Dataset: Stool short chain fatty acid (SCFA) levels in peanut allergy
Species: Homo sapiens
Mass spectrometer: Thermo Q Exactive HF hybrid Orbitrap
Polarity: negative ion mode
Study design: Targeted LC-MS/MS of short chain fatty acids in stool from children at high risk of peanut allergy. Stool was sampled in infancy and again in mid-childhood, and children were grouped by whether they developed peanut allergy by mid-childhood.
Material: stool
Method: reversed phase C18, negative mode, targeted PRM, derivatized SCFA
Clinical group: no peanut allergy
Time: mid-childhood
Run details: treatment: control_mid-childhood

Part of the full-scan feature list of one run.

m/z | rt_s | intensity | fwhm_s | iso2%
174.996 | 437 | 7.5e3 | 7 | -
249.031 | 437 | 5.2e3 | 3 | -
207.984 | 437 | 4.4e3 | 57 | -
264.910 | 437 | 4.0e3 | 2 | -
156.894 | 437 | 6.5e3 | 33 | -
438.874 | 437 | 4.6e3 | 34 | -
181.917 | 437 | 4.2e3 | 14 | -
151.039 | 438 | 1.3e4 | 4 | -
340.886 | 438 | 4.1e3 | 26 | -
296.058 | 438 | 6.8e3 | 3 | -
230.900 | 438 | 6.7e3 | 63 | -
214.145 | 438 | 6.2e3 | 8 | -
324.882 | 438 | 4.3e3 | 20 | -
182.064 | 438 | 1.2e4 | 3 | -
345.864 | 438 | 4.7e3 | 5 | -
330.078 | 439 | 6.8e3 | 4 | -
235.049 | 439 | 6.6e3 | 4 | -
443.094 | 439 | 5.5e3 | 3 | -
444.891 | 439 | 4.8e3 | 2 | -
341.143 | 439 | 4.6e3 | 31 | -
312.084 | 439 | 7.8e3 | 3 | -
364.056 | 439 | 6.9e3 | 3 | -
365.975 | 439 | 6.6e3 | 3 | -
368.004 | 439 | 5.2e3 | 3 | -
364.046 | 439 | 4.8e3 | 3 | -
302.040 | 439 | 2.0e4 | 4 | -
310.157 | 439 | 1.9e4 | 4 | -
329.143 | 439 | 1.6e4 | 14 | -
232.764 | 439 | 1.5e4 | 6 | -
179.046 | 439 | 1.1e4 | 2 | -
478.989 | 439 | 1.1e4 | 4 | -
363.978 | 439 | 9.8e3 | 4 | -
218.982 | 439 | 9.4e3 | 67 | -
182.899 | 439 | 9.0e3 | 67 | -
411.001 | 439 | 8.7e3 | 4 | -
339.909 | 439 | 8.4e3 | 56 | -
366.964 | 439 | 8.4e3 | 4 | -
293.039 | 439 | 6.8e3 | 3 | -
374.006 | 439 | 4.6e3 | 2 | -
424.150 | 439 | 4.3e3 | 3 | -
191.046 | 439 | 3.8e3 | 2 | -
322.893 | 439 | 3.8e3 | 3 | -
194.988 | 439 | 3.8e3 | 25 | -
157.872 | 440 | 7.5e3 | 9 | -
381.069 | 440 | 5.0e3 | 3 | -
204.937 | 440 | 4.3e3 | 57 | -
176.817 | 440 | 1.1e4 | 16 | -
299.096 | 440 | 9.2e3 | 25 | -
229.937 | 440 | 6.7e3 | 9 | -
350.859 | 440 | 6.1e3 | 31 | -
363.972 | 440 | 5.5e3 | 4 | -
154.898 | 440 | 5.3e3 | 44 | -
402.054 | 440 | 4.9e3 | 3 | -
375.844 | 440 | 4.6e3 | 26 | -
191.931 | 440 | 4.2e3 | 11 | -
312.172 | 440 | 3.9e3 | 2 | -
384.015 | 440 | 3.9e3 | 2 | -
226.070 | 440 | 3.8e3 | 9 | -
199.921 | 440 | 1.5e4 | 68 | -
293.885 | 440 | 1.2e4 | 64 | -
180.929 | 440 | 6.2e3 | 16 | -
186.001 | 440 | 5.9e3 | 50 | -
236.056 | 440 | 5.7e3 | 2 | -
372.998 | 440 | 4.6e3 | 2 | -
159.869 | 440 | 4.4e3 | 6 | -
207.836 | 441 | 1.1e4 | 64 | -
158.892 | 441 | 5.2e3 | 28 | -
229.144 | 441 | 5.1e3 | 28 | -
246.029 | 441 | 5.0e3 | 2 | -
234.934 | 441 | 4.6e3 | 34 | -
224.913 | 441 | 4.2e3 | 5 | -
259.014 | 441 | 4.1e3 | 21 | -
298.018 | 441 | 8.8e3 | 3 | -
243.124 | 441 | 7.3e3 | 17 | -
323.040 | 441 | 6.0e3 | 3 | -
187.934 | 441 | 5.5e3 | 63 | -
157.086 | 441 | 5.1e3 | 30 | -
218.970 | 441 | 4.2e3 | 16 | -
203.148 | 441 | 9.0e3 | 3 | -
180.923 | 441 | 8.8e3 | 37 | -
314.851 | 441 | 4.9e3 | 19 | -
235.863 | 442 | 7.4e3 | 4 | -
174.915 | 442 | 6.1e3 | 4 | -
180.930 | 442 | 5.3e3 | 3 | -
352.872 | 442 | 4.7e3 | 59 | -
235.990 | 442 | 9.0e3 | 5 | -
181.016 | 442 | 5.5e3 | 14 | -
298.944 | 442 | 4.8e3 | 5 | -
226.900 | 442 | 4.0e3 | 8 | -
174.996 | 443 | 7.4e3 | 5 | -
218.934 | 443 | 4.5e3 | 9 | -
205.839 | 443 | 1.1e4 | 63 | -
204.966 | 443 | 3.9e3 | 7 | -
258.039 | 443 | 4.6e3 | 40 | -
255.822 | 443 | 4.4e3 | 7 | -
242.875 | 444 | 4.6e3 | 3 | -
327.859 | 444 | 3.9e3 | 2 | -
443.094 | 444 | 1.4e4 | 3 | -
411.141 | 444 | 9.5e3 | 4 | -
233.068 | 444 | 7.2e3 | 3 | -
347.061 | 444 | 5.4e3 | 3 | -
369.861 | 444 | 4.4e3 | 31 | -
157.871 | 445 | 6.6e3 | 4 | -
359.141 | 445 | 5.7e3 | 3 | -
332.121 | 445 | 5.6e3 | 3 | -
191.931 | 445 | 5.0e3 | 7 | -
171.831 | 445 | 4.0e3 | 10 | -
257.819 | 445 | 3.8e3 | 4 | -
343.867 | 445 | 1.1e4 | 67 | -
364.132 | 445 | 6.0e3 | 3 | -
248.891 | 445 | 5.1e3 | 7 | -
340.022 | 445 | 1.4e4 | 3 | -
267.848 | 445 | 5.7e3 | 52 | -
411.855 | 445 | 4.8e3 | 55 | -
245.140 | 445 | 3.9e3 | 6 | -
408.010 | 446 | 6.8e3 | 3 | -
321.912 | 446 | 4.3e3 | 3 | -
164.035 | 446 | 4.2e3 | 16 | -
378.056 | 446 | 3.9e3 | 1 | -
293.126 | 446 | 5.1e3 | 2 | -
209.833 | 446 | 4.6e3 | 30 | -
407.119 | 446 | 4.2e3 | 2 | -
235.863 | 447 | 6.8e3 | 1 | -
453.286 | 447 | 1.2e4 | 2 | -
407.281 | 447 | 5.1e3 | 2 | -
345.864 | 447 | 4.7e3 | 29 | -
235.990 | 447 | 8.5e3 | 4 | -
174.996 | 447 | 6.6e3 | 4 | -
249.030 | 447 | 5.6e3 | 4 | -
417.925 | 447 | 4.3e3 | 21 | -
342.948 | 447 | 4.1e3 | 8 | -
156.987 | 448 | 3.9e3 | 8 | -
166.014 | 448 | 7.4e3 | 6 | -
161.893 | 448 | 5.0e3 | 31 | -
178.025 | 449 | 1.7e4 | 3 | -
248.891 | 449 | 5.6e3 | 7 | -
261.893 | 449 | 5.5e3 | 53 | -
334.881 | 449 | 4.4e3 | 63 | -
402.899 | 449 | 3.9e3 | 6 | -
325.098 | 449 | 3.8e3 | 2 | -
282.950 | 449 | 1.0e4 | 66 | -
324.045 | 449 | 4.8e3 | 3 | -
300.919 | 449 | 3.8e3 | 3 | -
249.030 | 450 | 5.4e3 | 3 | -
181.015 | 450 | 5.2e3 | 3 | -
312.172 | 450 | 4.0e3 | 2 | -
169.050 | 450 | 3.8e3 | 4 | -
235.991 | 450 | 8.6e3 | 2 | -
174.996 | 450 | 6.6e3 | 2 | -
298.943 | 450 | 4.7e3 | 14 | -
322.195 | 450 | 4.4e3 | 11 | -
160.915 | 450 | 4.0e3 | 22 | -
391.897 | 450 | 3.8e3 | 5 | -
198.966 | 450 | 5.5e3 | 39 | -
155.931 | 450 | 3.9e3 | 7 | -
215.868 | 450 | 1.5e4 | 66 | -
319.888 | 450 | 4.5e3 | 11 | -
207.918 | 451 | 4.4e3 | 4 | -
259.119 | 451 | 4.8e3 | 24 | -
264.909 | 451 | 4.4e3 | 18 | -
172.936 | 451 | 4.3e3 | 9 | -
321.192 | 451 | 2.1e4 | 17 | -
233.947 | 452 | 1.1e4 | 67 | -
179.034 | 452 | 9.2e3 | 18 | -
235.862 | 452 | 9.0e3 | 3 | -
438.077 | 452 | 5.8e3 | 3 | -
267.046 | 452 | 5.1e3 | 17 | -
158.892 | 452 | 4.7e3 | 19 | -
377.844 | 452 | 4.5e3 | 16 | -
207.878 | 452 | 4.2e3 | 41 | -
287.913 | 452 | 3.8e3 | 5 | -
223.902 | 452 | 6.3e3 | 40 | -
292.058 | 452 | 4.6e3 | 2 | -
354.071 | 453 | 6.7e3 | 3 | -
489.871 | 453 | 4.6e3 | 48 | -
349.079 | 453 | 3.8e3 | 2 | -
196.946 | 453 | 1.4e4 | 16 | -
344.017 | 453 | 6.5e3 | 2 | -
278.922 | 453 | 6.2e3 | 12 | -
181.016 | 453 | 5.1e3 | 5 | -
235.863 | 454 | 7.9e3 | 1 | -
157.872 | 454 | 7.0e3 | 9 | -
273.135 | 454 | 4.3e3 | 26 | -
379.922 | 454 | 3.9e3 | 2 | -
207.918 | 454 | 4.4e3 | 1 | -
235.991 | 454 | 8.7e3 | 4 | -
174.997 | 454 | 6.7e3 | 5 | -
249.031 | 454 | 5.7e3 | 5 | -
203.148 | 455 | 1.9e4 | 3 | -
164.895 | 455 | 4.4e3 | 28 | -
208.036 | 455 | 5.3e3 | 2 | -
373.906 | 456 | 4.2e3 | 2 | -
369.906 | 456 | 6.8e3 | 65 | -
390.902 | 456 | 4.2e3 | 21 | -
444.891 | 456 | 3.9e3 | 13 | -
181.917 | 456 | 5.0e3 | 33 | -
180.929 | 456 | 5.9e3 | 16 | -
289.890 | 456 | 4.2e3 | 11 | -
276.922 | 456 | 3.8e3 | 5 | -
208.973 | 456 | 3.8e3 | 1 | -
191.931 | 456 | 3.7e3 | 8 | -
325.907 | 457 | 4.7e3 | 23 | -
174.996 | 457 | 6.7e3 | 3 | -
249.030 | 457 | 5.5e3 | 3 | -
181.016 | 457 | 4.9e3 | 3 | -
439.101 | 457 | 4.8e3 | 1 | -
207.918 | 457 | 4.2e3 | 2 | -
231.871 | 457 | 4.0e3 | 5 | -
228.903 | 458 | 7.9e3 | 66 | -
157.872 | 458 | 6.5e3 | 5 | -
365.889 | 458 | 5.3e3 | 36 | -
257.819 | 458 | 4.8e3 | 34 | -
186.887 | 458 | 4.0e3 | 6 | -
259.014 | 458 | 3.9e3 | 27 | -
235.861 | 459 | 8.7e3 | 2 | -
174.914 | 459 | 6.8e3 | 2 | -
248.891 | 459 | 6.3e3 | 5 | -
241.914 | 459 | 5.2e3 | 63 | -
185.916 | 459 | 8.4e3 | 56 | -
239.129 | 459 | 4.7e3 | 34 | -
171.831 | 459 | 4.5e3 | 9 | -
219.931 | 459 | 4.4e3 | 42 | -
304.918 | 459 | 6.8e3 | 59 | -
228.994 | 460 | 1.4e4 | 25 | -
334.066 | 460 | 7.2e3 | 3 | -
249.030 | 460 | 5.5e3 | 7 | -
433.837 | 460 | 4.0e3 | 6 | -
235.991 | 460 | 8.2e3 | 4 | -
189.113 | 460 | 4.1e3 | 22 | -
240.903 | 460 | 3.7e3 | 6 | -
319.984 | 460 | 3.8e3 | 3 | -
157.872 | 461 | 6.5e3 | 2 | -
236.068 | 461 | 4.3e3 | 2 | -
424.062 | 462 | 1.8e4 | 3 | -
294.074 | 462 | 6.2e3 | 3 | -
310.068 | 462 | 5.9e3 | 2 | -
408.066 | 462 | 8.7e3 | 3 | -
235.863 | 462 | 7.6e3 | 5 | -
363.131 | 462 | 4.9e3 | 3 | -
289.093 | 462 | 4.2e3 | 5 | -
296.982 | 463 | 9.1e3 | 52 | -
467.103 | 463 | 5.7e3 | 2 | -
157.871 | 463 | 5.7e3 | 1 | -
180.929 | 463 | 5.6e3 | 11 | -
164.035 | 463 | 4.2e3 | 9 | -
191.931 | 463 | 3.9e3 | 4 | -
167.836 | 463 | 1.1e4 | 41 | -
463.896 | 463 | 3.8e3 | 5 | -
320.904 | 463 | 5.9e3 | 20 | -
257.140 | 464 | 5.6e3 | 34 | -
180.931 | 464 | 4.6e3 | 1 | -
182.988 | 464 | 1.4e4 | 55 | -
235.990 | 464 | 8.8e3 | 4 | -
174.997 | 464 | 7.1e3 | 7 | -
181.016 | 464 | 5.3e3 | 7 | -
287.913 | 464 | 3.7e3 | 8 | -
189.921 | 465 | 9.1e3 | 56 | -
234.934 | 465 | 4.2e3 | 27 | -
171.102 | 465 | 8.1e3 | 33 | -
157.871 | 465 | 6.2e3 | 2 | -
166.926 | 465 | 5.9e3 | 40 | -
160.935 | 465 | 4.3e3 | 26 | -
223.028 | 465 | 9.1e3 | 2 | -
201.906 | 465 | 7.6e3 | 49 | -
355.032 | 465 | 4.7e3 | 2 | -
194.988 | 465 | 3.9e3 | 16 | -
287.045 | 466 | 1.5e4 | 3 | -
241.039 | 466 | 9.3e3 | 3 | -
376.163 | 466 | 7.9e3 | 2 | -
266.079 | 466 | 5.6e3 | 6 | -
248.891 | 466 | 5.1e3 | 3 | -
157.871 | 466 | 5.1e3 | 2 | -
207.878 | 466 | 3.9e3 | 10 | -
226.900 | 466 | 3.8e3 | 1 | -
261.851 | 466 | 1.6e4 | 67 | -
191.931 | 466 | 4.1e3 | 6 | -
332.932 | 466 | 3.8e3 | 6 | -
430.863 | 466 | 3.7e3 | 2 | -
462.880 | 466 | 4.1e3 | 22 | -
196.946 | 466 | 1.3e4 | 5 | -
433.837 | 466 | 3.9e3 | 17 | -
343.122 | 467 | 7.5e3 | 12 | -
171.831 | 467 | 3.8e3 | 1 | -
174.997 | 467 | 6.2e3 | 3 | -
249.030 | 467 | 5.4e3 | 3 | -
185.968 | 468 | 5.4e3 | 4 | -
333.914 | 468 | 5.2e3 | 4 | -
169.833 | 468 | 8.7e3 | 38 | -
343.894 | 468 | 4.5e3 | 30 | -
193.050 | 468 | 4.8e3 | 12 | -
226.901 | 468 | 3.8e3 | 1 | -
157.871 | 468 | 7.5e3 | 4 | -
272.068 | 468 | 6.0e3 | 3 | -
255.822 | 469 | 4.5e3 | 32 | -
415.029 | 469 | 9.5e3 | 3 | -
318.875 | 469 | 5.5e3 | 61 | -
323.901 | 469 | 4.6e3 | 59 | -
391.897 | 469 | 4.5e3 | 8 | -
166.014 | 469 | 4.2e3 | 26 | -
299.020 | 469 | 3.9e3 | 3 | -
166.943 | 469 | 3.7e3 | 10 | -
191.931 | 470 | 4.0e3 | 4 | -
291.865 | 470 | 3.8e3 | 20 | -
289.093 | 470 | 4.3e3 | 4 | -
264.909 | 470 | 4.2e3 | 8 | -
338.159 | 470 | 7.7e3 | 4 | -
284.071 | 470 | 6.5e3 | 2 | -
340.156 | 470 | 3.8e3 | 2 | -
365.178 | 470 | 8.5e3 | 3 | -
370.170 | 470 | 8.5e3 | 3 | -
301.176 | 471 | 1.4e4 | 3 | -
399.073 | 471 | 4.5e3 | 2 | -
234.761 | 471 | 3.8e3 | 11 | -
357.138 | 471 | 1.0e4 | 11 | -
415.169 | 471 | 7.7e3 | 3 | -
180.923 | 471 | 7.6e3 | 20 | -
341.143 | 471 | 6.2e3 | 12 | -
301.935 | 471 | 4.0e3 | 13 | -
226.900 | 471 | 4.0e3 | 2 | -
366.092 | 471 | 1.2e4 | 3 | -
235.863 | 471 | 7.5e3 | 3 | -
429.172 | 471 | 5.7e3 | 3 | -
329.107 | 471 | 4.5e3 | 6 | -
171.019 | 472 | 4.6e3 | 8 | -
408.066 | 472 | 1.3e4 | 3 | -
327.127 | 472 | 1.1e4 | 9 | -
410.082 | 472 | 5.4e3 | 5 | -
242.875 | 472 | 3.8e3 | 4 | -
296.089 | 473 | 1.4e4 | 3 | -
179.071 | 473 | 4.5e3 | 15 | -
209.833 | 473 | 4.2e3 | 12 | -
157.872 | 473 | 7.1e3 | 6 | -
327.860 | 473 | 4.2e3 | 4 | -
364.096 | 474 | 2.0e4 | 3 | -
296.108 | 474 | 1.5e4 | 3 | -
280.094 | 474 | 6.3e3 | 3 | -
248.891 | 474 | 5.5e3 | 7 | -
171.831 | 474 | 4.1e3 | 5 | -
360.088 | 474 | 3.9e3 | 2 | -
273.063 | 474 | 1.1e4 | 3 | -
428.075 | 474 | 9.1e3 | 3 | -
387.056 | 474 | 5.6e3 | 3 | -
250.103 | 474 | 1.6e4 | 3 | -
384.105 | 474 | 6.6e3 | 3 | -
181.015 | 475 | 5.4e3 | 8 | -
235.990 | 475 | 8.7e3 | 7 | -
174.996 | 475 | 7.0e3 | 8 | -
163.897 | 475 | 6.8e3 | 62 | -
249.030 | 475 | 5.6e3 | 8 | -
417.925 | 475 | 3.9e3 | 9 | -
247.084 | 475 | 1.3e4 | 3 | -
157.872 | 475 | 7.8e3 | 2 | -
342.040 | 475 | 5.3e3 | 2 | -
361.077 | 476 | 1.8e4 | 3 | -
223.095 | 476 | 1.0e4 | 9 | -
300.068 | 476 | 4.5e3 | 15 | -
156.924 | 476 | 4.4e3 | 9 | -
160.982 | 476 | 3.7e3 | 7 | -
343.159 | 476 | 1.8e4 | 13 | -
338.009 | 476 | 4.3e3 | 2 | -
293.090 | 476 | 1.2e4 | 3 | -
248.891 | 476 | 5.3e3 | 2 | -
190.947 | 476 | 4.4e3 | 6 | -
161.893 | 476 | 3.9e3 | 4 | -
257.909 | 476 | 1.6e4 | 63 | -
202.116 | 476 | 7.8e3 | 10 | -
339.200 | 476 | 6.2e3 | 16 | -
298.888 | 476 | 4.8e3 | 48 | -
180.929 | 477 | 5.7e3 | 8 | -
356.027 | 477 | 8.6e3 | 5 | -
242.034 | 477 | 7.8e3 | 4 | -
265.851 | 477 | 7.5e3 | 63 | -
174.996 | 477 | 6.3e3 | 3 | -
223.091 | 478 | 1.0e4 | 3 | -
184.024 | 478 | 8.8e3 | 3 | -
235.990 | 478 | 8.0e3 | 3 | -
159.102 | 478 | 7.4e3 | 15 | -
206.007 | 478 | 7.0e3 | 4 | -
157.871 | 478 | 6.1e3 | 2 | -
181.016 | 478 | 4.6e3 | 2 | -
249.030 | 478 | 4.6e3 | 2 | -
277.047 | 478 | 2.2e4 | 2 | -
173.996 | 478 | 1.0e4 | 4 | -
213.911 | 478 | 5.9e3 | 49 | -
276.922 | 479 | 3.7e3 | 4 | -
413.201 | 479 | 1.1e4 | 3 | -
444.892 | 479 | 4.1e3 | 17 | -
207.878 | 479 | 4.0e3 | 7 | -
330.899 | 479 | 1.0e4 | 68 | -
334.066 | 479 | 6.2e3 | 2 | -
266.115 | 479 | 4.9e3 | 2 | -
375.844 | 479 | 4.2e3 | 10 | -
329.839 | 480 | 6.9e3 | 41 | -
168.030 | 480 | 4.4e3 | 26 | -
280.898 | 480 | 8.9e3 | 27 | -
174.996 | 480 | 6.9e3 | 5 | -
157.871 | 480 | 6.3e3 | 4 | -
249.030 | 480 | 5.8e3 | 3 | -
207.984 | 480 | 4.1e3 | 5 | -
171.831 | 480 | 3.7e3 | 3 | -
